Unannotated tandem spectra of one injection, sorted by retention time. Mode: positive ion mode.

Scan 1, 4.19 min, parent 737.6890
# MZ  Int.
87.0461  0.32
89.0606  0.69
102.0671  0.46
133.0870  0.97
146.0958  0.51
177.1115  1.00
221.1374  0.61
232.1329  0.33
243.1497  0.38
265.1658  0.35

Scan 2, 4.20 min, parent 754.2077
# MZ  Int.
87.0463  0.19
89.0611  0.67
102.0685  0.24
124.0816  0.28
133.0853  1.00
146.0925  0.23
177.1110  0.57
199.1251  0.36
221.1364  0.42
243.1504  0.22

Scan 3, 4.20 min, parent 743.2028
# MZ  Int.
80.0576  0.47
89.0615  0.74
102.0689  0.43
124.0814  0.31
133.0851  1.00
155.0995  0.23
177.1099  0.70
221.1382  0.40
243.1494  0.40
265.1608  0.21

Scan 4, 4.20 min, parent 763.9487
# MZ  Int.
80.0569  0.21
87.0467  0.23
89.0611  0.86
124.0812  0.23
133.0850  1.00
168.1065  0.20
177.1105  0.59
199.1228  0.20
221.1373  0.46
243.1486  0.27

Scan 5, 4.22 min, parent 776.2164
# MZ  Int.
87.0457  0.36
89.0617  0.90
124.0810  0.42
133.0869  1.00
146.0920  0.24
155.0979  0.27
177.1119  0.71
199.1235  0.24
221.1373  0.37
243.1503  0.28

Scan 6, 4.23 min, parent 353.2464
# MZ  Int.
131.0858  0.13
143.0851  0.11
183.1194  0.10
225.1640  0.16
227.1420  0.12
245.1528  0.17
271.1683  0.31
297.1827  0.21
335.2350  0.25
353.2440  1.00

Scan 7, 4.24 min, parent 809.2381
# MZ  Int.
87.0449  0.20
89.0611  0.56
124.0814  0.23
133.0853  1.00
146.0926  0.20
177.1099  0.86
199.1227  0.26
221.1366  0.48
243.1486  0.16
265.1631  0.23

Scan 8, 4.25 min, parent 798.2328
# MZ  Int.
87.0461  0.30
89.0612  0.94
124.0800  0.37
133.0851  1.00
146.0934  0.20
177.1091  0.57
199.1252  0.28
221.1358  0.52
243.1466  0.23
265.1624  0.36

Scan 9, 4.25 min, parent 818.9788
# MZ  Int.
80.0563  0.18
87.0456  0.29
89.0612  0.72
124.0801  0.33
133.0854  1.00
177.1114  0.77
199.1252  0.17
221.1357  0.44
243.1522  0.26
265.1609  0.17

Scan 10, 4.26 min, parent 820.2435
# MZ  Int.
89.0603  0.85
124.0797  0.23
133.0849  1.00
146.0923  0.31
155.0978  0.23
177.1100  0.85
199.1225  0.38
221.1367  0.58
243.1490  0.34
265.1626  0.39

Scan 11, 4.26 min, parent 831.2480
# MZ  Int.
89.0609  0.76
124.0813  0.23
133.0849  1.00
155.0974  0.20
177.1108  0.75
199.1226  0.29
221.1383  0.34
243.1492  0.39
265.1621  0.24
831.2360  0.19

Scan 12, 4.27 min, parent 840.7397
# MZ  Int.
89.0611  0.51
117.0914  0.17
124.0819  0.17
133.0846  1.00
146.0933  0.18
155.0952  0.17
177.1095  0.59
221.1345  0.39
243.1502  0.20
265.1641  0.21

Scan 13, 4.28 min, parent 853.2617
# MZ  Int.
87.0461  0.25
89.0605  0.81
124.0809  0.29
133.0855  1.00
146.0937  0.24
155.0981  0.16
177.1105  0.49
199.1239  0.22
221.1376  0.34
265.1621  0.22

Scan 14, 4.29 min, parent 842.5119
# MZ  Int.
80.0565  0.17
87.0467  0.23
89.0608  1.00
102.0671  0.24
124.0788  0.30
133.0849  0.94
177.1113  0.56
221.1351  0.35
243.1543  0.48
265.1615  0.47

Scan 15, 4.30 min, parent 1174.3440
# MZ  Int.
133.0844  0.18
177.1085  0.12
864.9609  0.07
887.0165  0.07
1153.0498  0.06
1172.0272  0.15
1172.3423  0.13
1172.6918  0.08
1172.7351  0.09
1174.3473  1.00

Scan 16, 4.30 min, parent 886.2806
# MZ  Int.
87.0462  0.21
89.0604  0.69
102.0677  0.18
117.0909  0.21
133.0853  1.00
177.1104  0.68
199.1237  0.20
221.1359  0.31
243.1479  0.17
265.1649  0.20

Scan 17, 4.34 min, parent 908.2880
# MZ  Int.
89.0607  0.79
102.0661  0.32
124.0790  0.22
133.0844  0.87
155.0966  0.33
177.1090  1.00
221.1340  0.42
243.1475  0.39
265.1556  0.25
265.1773  0.25

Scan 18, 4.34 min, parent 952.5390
# MZ  Int.
89.0603  1.00
102.0669  0.26
133.0835  0.79
146.0931  0.24
161.1132  0.19
177.1091  0.69
221.1343  0.41
265.1642  0.39
309.1621  0.21
952.5353  0.79

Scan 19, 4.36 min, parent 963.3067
# MZ  Int.
80.0527  0.20
87.0462  0.23
89.0597  0.56
117.0887  0.25
124.0794  0.21
133.0823  1.00
146.0908  0.16
177.1076  0.31
221.1342  0.35
243.1472  0.27

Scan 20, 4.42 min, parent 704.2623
# MZ  Int.
87.0462  0.21
89.0609  0.93
124.0799  0.41
133.0849  1.00
146.0924  0.29
155.0972  0.25
168.1068  0.27
177.1111  0.69
199.1245  0.22
221.1360  0.41

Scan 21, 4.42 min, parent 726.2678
# MZ  Int.
87.0457  0.19
89.0604  1.00
124.0814  0.22
133.0850  0.91
146.0927  0.23
155.0970  0.14
168.1077  0.23
177.1122  0.68
199.1228  0.14
221.1339  0.37

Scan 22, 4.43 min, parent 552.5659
# MZ  Int.
80.0570  0.38
89.0614  1.00
102.0674  0.62
124.0810  0.45
133.0849  0.88
146.0945  0.43
155.0992  0.23
177.1110  0.54
199.1249  0.34
221.1365  0.26

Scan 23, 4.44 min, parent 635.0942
# MZ  Int.
80.0572  0.21
87.0459  0.21
89.0613  0.59
102.0686  0.35
124.0809  0.40
133.0856  1.00
146.0945  0.28
168.1057  0.29
177.1113  0.51
221.1357  0.24

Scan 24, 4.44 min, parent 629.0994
# MZ  Int.
80.0574  0.25
89.0611  0.97
102.0696  0.32
124.0813  0.47
133.0852  1.00
146.0939  0.34
155.1005  0.24
168.1057  0.27
177.1112  0.55
221.1364  0.29

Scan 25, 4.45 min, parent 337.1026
# MZ  Int.
97.0093  0.07
111.1178  0.06
229.0424  0.05
229.1477  0.07
230.0152  0.07
240.7861  0.06
325.1606  0.09
327.1949  0.07
335.2260  0.10
337.1014  1.00

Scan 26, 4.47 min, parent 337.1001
# MZ  Int.
215.9724  0.08
241.9642  0.09
270.1031  0.10
275.1556  0.12
305.9582  0.09
306.1688  0.10
331.2101  0.11
334.1057  0.10
335.1873  0.10
337.1006  1.00

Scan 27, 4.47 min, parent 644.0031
# MZ  Int.
80.0571  0.28
89.0617  0.84
102.0677  0.43
133.0855  0.99
146.0929  0.67
177.1137  0.60
190.1181  0.42
199.1204  0.28
221.1394  0.27
644.0070  1.00

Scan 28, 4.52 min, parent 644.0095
# MZ  Int.
87.0461  0.20
89.0620  0.19
133.0880  0.16
146.0910  0.21
155.0743  0.16
166.0874  0.12
177.1115  0.51
188.1008  0.11
620.2990  0.11
644.0145  1.00

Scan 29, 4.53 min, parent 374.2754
# MZ  Int.
145.1008  0.06
159.1157  0.05
199.1471  0.07
213.1622  0.07
239.1774  0.11
245.1518  0.09
254.1987  0.06
355.2619  1.00
356.2652  0.21
374.2732  0.09

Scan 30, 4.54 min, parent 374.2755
# MZ  Int.
145.1008  0.05
159.1171  0.06
199.1464  0.07
213.1623  0.07
239.1788  0.10
245.1518  0.09
254.2009  0.05
355.2613  1.00
356.2647  0.31
374.2750  0.08

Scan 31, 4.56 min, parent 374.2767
# MZ  Int.
145.0998  0.07
147.1149  0.07
159.1158  0.06
173.1316  0.06
199.1469  0.07
239.1781  0.10
245.1489  0.11
355.2610  1.00
356.2645  0.30
374.2717  0.07

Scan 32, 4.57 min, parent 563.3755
# MZ  Int.
102.0709  0.04
133.0834  0.12
141.9334  0.04
146.0993  0.04
177.1082  0.07
199.1302  0.05
272.1565  0.04
396.1249  0.04
505.8935  0.04
563.3765  1.00

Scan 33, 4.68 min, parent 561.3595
# MZ  Int.
89.0610  0.17
153.0285  0.09
210.9919  0.13
278.9233  0.10
415.4769  0.09
491.3803  0.12
513.3054  0.10
543.0153  0.10
552.4906  0.09
561.3581  1.00

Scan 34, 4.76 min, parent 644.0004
# MZ  Int.
87.0412  0.70
133.0833  0.66
177.1163  0.74
353.3955  0.70
372.7945  0.86
465.0418  0.70
561.7844  0.74
622.0485  1.00
641.2676  0.78
641.3396  0.86

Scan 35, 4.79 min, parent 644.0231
# MZ  Int.
86.9938  0.64
89.0594  0.64
117.0953  0.67
133.0854  1.00
146.0969  0.92
168.1046  0.48
172.9466  0.71
199.1246  0.48
313.2055  0.69
317.0580  0.51

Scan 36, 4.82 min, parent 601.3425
# MZ  Int.
99.0493  0.12
124.0800  0.19
175.1340  0.16
177.1011  0.15
233.1744  0.14
265.1588  0.15
341.3017  1.00
342.3134  0.16
443.1794  0.17
599.3466  0.12

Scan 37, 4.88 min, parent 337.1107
# MZ  Int.
154.9325  0.68
202.1265  0.68
262.9300  0.74
278.9600  0.58
286.1016  0.74
291.2092  0.48
293.1545  0.70
299.9710  0.50
313.2002  1.00
335.1457  0.70

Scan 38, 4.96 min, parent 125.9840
# MZ  Int.
84.9617  1.00
102.9710  0.16
104.0166  0.10
125.9844  0.05

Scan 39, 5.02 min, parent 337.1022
# MZ  Int.
143.0454  0.08
148.0404  0.07
240.0671  0.08
246.9184  0.08
291.1223  0.10
302.7163  0.09
303.1984  0.07
331.2162  0.15
335.2086  0.08
337.1005  1.00

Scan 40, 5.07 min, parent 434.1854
# MZ  Int.
119.0864  1.00
120.0879  0.13
135.0791  0.62
136.0830  0.13
300.1068  0.15
303.1176  0.14
351.0230  0.09
367.1477  0.38
384.2121  0.09
415.2109  0.30

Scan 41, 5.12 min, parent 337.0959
# MZ  Int.
142.0405  0.97
144.0773  0.73
148.1176  0.81
204.9230  0.89
212.8708  0.70
220.9573  0.76
292.0688  0.84
293.7906  0.59
313.2055  0.84
331.2078  1.00

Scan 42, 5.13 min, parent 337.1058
# MZ  Int.
159.1170  0.05
221.9757  0.05
226.9711  0.07
246.0842  0.06
281.1846  0.05
283.0520  0.07
288.9947  0.05
308.0893  0.06
331.2119  0.09
337.1034  1.00

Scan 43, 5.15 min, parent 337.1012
# MZ  Int.
168.0317  0.09
201.8791  0.12
227.9007  0.09
268.0135  0.10
286.8813  0.10
319.1933  0.11
326.0706  0.10
326.1530  0.10
335.1757  0.13
337.1037  1.00

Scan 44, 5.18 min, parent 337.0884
# MZ  Int.
210.0486  0.46
212.8572  0.53
264.9324  0.31
271.8697  0.36
304.6916  0.36
315.1670  0.43
324.0609  0.32
326.9931  0.52
331.2141  1.00
332.2225  0.34

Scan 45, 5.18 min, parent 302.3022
# MZ  Int.
106.0894  0.12
114.9710  0.09
169.0579  0.07
187.0078  0.09
257.2085  0.07
282.2824  0.10
284.2986  0.09
290.1277  0.07
292.0951  0.09
302.3046  1.00

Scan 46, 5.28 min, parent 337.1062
# MZ  Int.
135.0789  0.06
217.1225  0.07
230.9401  0.10
233.2391  0.12
263.9184  0.07
294.9062  0.07
303.9709  0.07
311.9806  0.09
320.0646  0.07
337.1024  1.00

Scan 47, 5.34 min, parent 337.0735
# MZ  Int.
105.0693  0.55
227.1080  1.00
246.0948  0.49
251.1090  0.51
252.0102  0.72
252.1413  0.51
261.9645  0.72
263.1189  0.55
308.6743  0.57
318.1124  0.64

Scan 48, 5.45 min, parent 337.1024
# MZ  Int.
83.0875  0.05
137.0526  0.06
184.1072  0.06
189.0068  0.08
197.0157  0.08
290.0630  0.06
310.1071  0.05
322.0500  0.08
333.1561  0.07
337.1015  1.00

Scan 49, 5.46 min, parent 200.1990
# MZ  Int.
102.0930  0.06
143.0765  0.04
164.9613  0.07
168.0532  0.05
171.1125  0.05
176.9742  0.06
183.0242  0.05
190.0671  0.07
191.0299  0.04
200.2015  1.00

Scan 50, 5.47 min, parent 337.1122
# MZ  Int.
84.9613  0.61
85.0285  0.66
135.9881  0.61
214.0092  0.63
253.9218  1.00
288.1802  0.63
312.9010  0.79
330.9155  0.84
335.1528  0.97
335.2200  0.79

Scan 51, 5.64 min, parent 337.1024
# MZ  Int.
210.8071  0.05
241.0684  0.04
261.0826  0.05
268.8679  0.05
274.9112  0.06
315.2547  0.05
326.0120  0.05
333.2119  0.07
335.2144  0.12
337.1046  1.00

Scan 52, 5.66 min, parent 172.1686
# MZ  Int.
88.9552  0.17
90.9026  0.06
128.0493  0.10
130.0594  0.06
148.0213  0.10
172.1675  1.00

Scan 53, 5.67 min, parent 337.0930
# MZ  Int.
76.0776  0.51
84.9622  0.47
133.0663  1.00
219.0359  0.36
277.0499  0.47
307.1600  0.34
323.8556  0.33
328.9754  0.39
331.2178  0.54
333.8792  0.39

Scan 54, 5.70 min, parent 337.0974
# MZ  Int.
112.9908  0.46
124.0756  0.52
168.9600  0.48
181.0150  0.52
238.0912  1.00
240.0359  0.65
281.9170  0.57
303.8882  0.70
316.8632  0.54
331.2129  0.78

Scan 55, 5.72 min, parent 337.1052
# MZ  Int.
85.1031  0.08
91.0558  0.06
100.1125  0.06
134.0110  0.06
135.0140  0.08
308.9253  0.08
313.2024  0.11
326.8590  0.08
335.2630  0.07
337.1032  1.00

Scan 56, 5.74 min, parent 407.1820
# MZ  Int.
84.0860  0.08
180.0990  0.08
265.1358  0.09
286.1105  0.10
343.1546  0.09
346.0683  0.08
358.8234  0.10
387.3074  0.08
388.6750  0.10
407.1846  1.00

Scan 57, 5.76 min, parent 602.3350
# MZ  Int.
155.0113  0.32
318.9385  0.10
339.2880  0.13
341.3017  1.00
342.3094  0.15
389.4305  0.10
565.3254  0.14
576.4131  0.14
583.3235  0.13
584.3531  0.15

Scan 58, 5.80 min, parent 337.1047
# MZ  Int.
193.0075  0.08
252.0707  0.09
256.8860  0.08
260.9273  0.09
264.9516  0.09
278.0812  0.10
313.2122  0.13
330.9384  0.10
332.2163  0.09
337.1048  1.00

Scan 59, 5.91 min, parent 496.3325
# MZ  Int.
100.0706  0.13
124.9988  0.14
155.0010  0.10
184.0319  0.14
184.0699  1.00
191.0214  0.11
258.1165  0.10
313.2686  0.33
385.2880  0.10
496.3341  0.35

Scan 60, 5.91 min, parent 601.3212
# MZ  Int.
83.0888  0.08
155.0082  0.12
242.2863  0.09
286.3401  0.09
341.3028  1.00
342.3087  0.09
357.0742  0.08
565.2982  0.08
566.6258  0.08
583.3189  0.13

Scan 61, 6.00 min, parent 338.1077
# MZ  Int.
120.0857  0.17
261.9048  0.21
264.8791  0.21
265.1201  0.20
273.0719  0.48
277.1754  0.18
300.0368  0.19
311.9950  0.31
331.2299  0.24
338.1048  1.00

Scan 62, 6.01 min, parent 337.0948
# MZ  Int.
130.9619  0.52
177.0258  0.67
180.0223  0.91
189.1667  0.55
276.9706  0.52
305.1108  1.00
310.8929  0.76
320.1160  0.61
330.1936  0.61
335.2042  0.58

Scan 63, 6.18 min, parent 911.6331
# MZ  Int.
118.0944  0.09
270.9935  0.08
317.0594  0.11
513.5927  0.08
527.0958  0.10
538.9185  0.12
712.7297  0.09
879.1733  0.09
909.5895  0.11
911.6388  1.00

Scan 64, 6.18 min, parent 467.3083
# MZ  Int.
184.0462  0.28
289.1179  0.39
294.3178  1.00
300.9649  0.53
307.1551  0.31
314.0031  0.37
326.2692  0.34
327.1761  0.41
445.7459  0.28
464.3167  0.31

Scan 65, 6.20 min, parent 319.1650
# MZ  Int.
150.1009  0.05
159.9689  0.05
204.1238  0.06
215.8826  0.06
256.9936  0.05
262.9420  0.05
292.1112  0.09
293.0948  0.07
298.8864  0.05
319.1644  1.00

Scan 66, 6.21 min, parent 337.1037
# MZ  Int.
99.9923  0.08
135.1141  0.12
137.0542  0.07
142.9482  0.08
169.0223  0.08
250.9729  0.08
290.1974  0.07
295.2208  0.13
307.1382  0.10
337.1016  1.00

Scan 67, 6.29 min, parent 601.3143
# MZ  Int.
216.9518  0.06
242.0458  0.07
339.2858  0.13
341.3031  1.00
342.2993  0.15
419.2657  0.07
482.9960  0.07
551.0070  0.06
555.5631  0.06
583.3364  0.13

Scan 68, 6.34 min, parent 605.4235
# MZ  Int.
125.1016  0.06
128.0701  0.06
218.0155  0.06
254.0058  0.08
336.9529  0.07
341.2975  0.07
342.2404  0.06
342.3069  0.24
485.1594  0.06
605.4241  1.00

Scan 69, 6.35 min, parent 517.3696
# MZ  Int.
146.0970  0.08
184.0714  0.20
255.1476  0.09
348.3599  0.11
459.2505  0.11
460.0235  0.08
495.1803  0.08
508.2764  0.11
515.3141  0.07
517.3771  1.00

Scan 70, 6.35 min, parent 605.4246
# MZ  Int.
104.1116  0.10
118.9216  0.11
302.2125  0.10
342.3114  0.33
387.8723  0.09
461.2590  0.10
465.1934  0.10
539.0037  0.09
562.0146  0.09
605.4251  1.00

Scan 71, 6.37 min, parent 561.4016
# MZ  Int.
86.1005  0.06
104.1083  0.08
124.9995  0.08
184.0725  0.20
190.0421  0.07
348.1819  0.05
382.9825  0.06
410.7564  0.05
495.2511  0.05
561.3963  1.00

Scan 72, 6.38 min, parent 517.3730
# MZ  Int.
124.0310  0.07
184.0716  0.08
244.0776  0.07
334.0322  0.07
335.2408  0.06
342.3053  0.06
394.9597  0.06
459.2431  0.08
475.2223  0.07
517.3679  1.00

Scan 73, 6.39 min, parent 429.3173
# MZ  Int.
80.9485  0.07
85.0303  0.06
137.1669  0.06
277.0308  0.05
373.2411  0.05
391.9860  0.05
394.1375  0.06
427.2035  0.06
427.3569  0.10
429.3152  1.00

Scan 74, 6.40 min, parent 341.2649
# MZ  Int.
80.9499  0.06
97.0304  0.06
123.0717  0.07
157.0155  0.08
158.9094  0.06
163.0711  0.06
180.9246  0.08
230.9162  0.05
327.6627  0.06
341.2653  1.00

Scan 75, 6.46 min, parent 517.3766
# MZ  Int.
353.1228  0.09
353.3110  0.09
371.1510  0.08
384.8487  0.09
405.2932  0.09
425.3046  0.08
456.7598  0.13
459.2507  0.14
494.7079  0.13
517.3723  1.00

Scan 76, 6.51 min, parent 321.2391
# MZ  Int.
83.0884  0.06
129.0716  0.05
172.9554  0.06
193.1128  0.06
203.0966  0.05
214.9625  0.09
221.0179  0.05
228.1452  0.05
290.1136  0.08
321.2433  1.00

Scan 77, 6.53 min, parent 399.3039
# MZ  Int.
223.0381  0.09
236.1185  0.08
289.9817  0.08
292.9274  0.08
336.9437  0.09
347.9969  0.07
351.9313  0.07
373.2216  0.07
397.2448  0.08
399.3099  1.00

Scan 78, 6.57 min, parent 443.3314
# MZ  Int.
80.9489  0.08
95.0882  0.06
119.0850  0.06
168.0601  0.07
237.1286  0.07
264.2661  0.10
359.1355  0.06
386.1891  0.09
441.2513  0.08
443.3334  1.00

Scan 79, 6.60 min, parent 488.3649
# MZ  Int.
136.9262  0.17
141.1021  0.19
172.0916  0.17
272.9589  0.24
313.2750  0.38
347.2128  0.17
365.7525  0.28
379.2258  0.21
383.7289  0.22
488.3629  1.00

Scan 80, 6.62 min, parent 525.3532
# MZ  Int.
88.0408  0.23
155.0086  0.34
184.0736  0.44
339.2801  0.51
341.2139  0.19
341.2982  0.72
342.3116  0.47
354.2992  0.38
522.8499  0.25
525.3497  1.00

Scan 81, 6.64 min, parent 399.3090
# MZ  Int.
116.0728  0.04
129.0762  0.04
184.0718  0.04
193.0091  0.05
257.1821  0.05
263.2383  0.04
309.0284  0.04
365.7229  0.04
378.0131  0.06
399.3087  1.00

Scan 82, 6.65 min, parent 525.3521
# MZ  Int.
106.0520  0.16
184.0734  0.29
265.1594  0.10
339.2886  0.19
341.3017  0.97
342.3014  0.16
354.3075  0.10
421.2771  0.14
508.2961  0.19
525.3544  1.00

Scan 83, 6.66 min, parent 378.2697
# MZ  Int.
125.1384  0.12
183.0126  0.08
194.9597  0.09
269.2183  0.08
278.2686  0.13
290.1652  0.08
354.0842  0.19
356.6836  0.09
375.7440  0.10
378.2670  1.00

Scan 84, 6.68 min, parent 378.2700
# MZ  Int.
80.9531  0.97
139.0045  0.76
195.1307  0.68
260.8723  0.61
308.9126  0.58
332.8233  0.55
354.8737  0.74
369.0037  0.74
373.3163  0.87
378.2684  1.00

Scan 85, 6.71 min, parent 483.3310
# MZ  Int.
89.0622  0.23
216.0596  0.15
283.1837  0.11
299.2553  0.11
310.3077  0.09
313.2733  0.14
341.3030  1.00
342.3080  0.17
464.3063  0.08
465.3748  0.13

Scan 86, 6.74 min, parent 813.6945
# MZ  Int.
104.1060  0.05
184.0714  1.00
185.0744  0.10
264.2666  0.08
552.5371  0.07
553.5497  0.07
792.6727  0.07
809.6362  0.05
811.6623  0.09
813.6887  0.23

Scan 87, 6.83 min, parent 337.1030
# MZ  Int.
97.1008  0.06
118.9140  0.06
134.1022  0.05
179.0685  0.05
243.1618  0.06
261.1184  0.06
267.1731  0.05
299.0543  0.08
335.1366  0.05
337.1041  1.00

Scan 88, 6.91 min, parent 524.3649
# MZ  Int.
100.0752  0.10
104.1089  0.30
106.0485  0.15
155.0172  0.08
173.0228  0.13
184.0738  1.00
339.2842  0.09
341.3036  0.81
342.3080  0.26
421.2762  0.10

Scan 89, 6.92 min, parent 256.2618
# MZ  Int.
83.0908  0.10
100.0674  0.08
111.1202  0.09
135.1157  0.08
161.9531  0.09
162.1109  0.12
173.0032  0.08
187.9792  0.13
230.0860  0.10
256.2610  1.00

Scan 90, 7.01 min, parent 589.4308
# MZ  Int.
143.0921  0.08
180.9556  0.07
184.0723  0.06
184.1231  0.07
284.9854  0.06
303.0257  0.08
430.3521  0.06
532.5474  0.07
587.4703  0.07
589.4294  1.00

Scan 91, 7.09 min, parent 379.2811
# MZ  Int.
83.0855  0.06
85.1067  0.05
113.0193  0.05
184.0748  0.08
269.0309  0.07
279.2863  0.06
358.2757  0.06
371.8187  0.06
376.7816  0.07
379.2826  1.00

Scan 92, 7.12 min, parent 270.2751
# MZ  Int.
85.0356  0.47
95.0859  0.63
147.1143  0.43
190.1177  0.41
191.0029  0.53
202.9572  0.63
228.2305  1.00
233.0806  0.45

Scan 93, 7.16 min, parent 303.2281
# MZ  Int.
88.0397  0.06
137.1314  0.07
144.0957  0.06
165.0770  0.06
191.0050  0.05
205.1424  0.05
213.1268  0.05
244.0272  0.06
257.9105  0.09
303.2266  1.00

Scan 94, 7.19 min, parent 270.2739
# MZ  Int.
80.9524  0.68
95.0846  0.52
171.1404  0.64
200.9110  0.56
220.1286  1.00
222.1306  0.92
228.1076  0.60
230.0813  0.72
235.1651  0.54
264.7946  0.86

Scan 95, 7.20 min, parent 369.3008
# MZ  Int.
103.0845  0.54
107.9704  0.65
123.1193  0.50
171.0493  0.59
189.1668  0.59
190.9477  0.59
309.2132  1.00
313.1157  0.61
336.2181  0.52
367.2552  0.59

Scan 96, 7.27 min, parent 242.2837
# MZ  Int.
186.0883  0.09
197.1330  0.06
202.1224  0.09
216.1079  0.05
219.0338  0.09
226.1750  0.07
228.0840  0.08
230.9299  0.09
236.9686  0.08
242.2820  1.00

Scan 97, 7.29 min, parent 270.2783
# MZ  Int.
88.0584  0.10
120.0834  0.07
173.0463  0.06
219.0443  0.08
228.1054  0.07
233.1822  0.04
270.2758  1.00

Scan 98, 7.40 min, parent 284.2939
# MZ  Int.
108.1247  0.04
132.0438  0.04
134.0931  0.07
157.1030  0.05
198.9783  0.06
208.1391  0.06
223.2020  0.06
228.2345  0.05
265.2473  0.06
284.2920  1.00

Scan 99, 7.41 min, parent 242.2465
# MZ  Int.
83.0881  0.05
85.1025  0.03
98.1080  0.03
111.1193  0.03
189.1101  0.04
214.2150  0.03
224.2477  0.03
242.2454  1.00

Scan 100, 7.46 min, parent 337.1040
# MZ  Int.
109.1153  0.07
133.1004  0.05
140.0717  0.04
143.1047  0.04
270.8585  0.04
295.1892  0.04
331.2140  0.05
332.2190  0.04
335.2357  0.04
337.1033  1.00

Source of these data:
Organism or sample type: Homo sapiens
Acquired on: impact
Preparation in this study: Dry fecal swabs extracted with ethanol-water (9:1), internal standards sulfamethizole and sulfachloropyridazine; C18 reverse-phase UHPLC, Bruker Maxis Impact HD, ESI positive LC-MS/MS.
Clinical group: healthy
Time: day 12
Method: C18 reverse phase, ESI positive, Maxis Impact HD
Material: feces
Extract: ethanol-water (9:1)
Project: Malawi Legume Study
MassIVE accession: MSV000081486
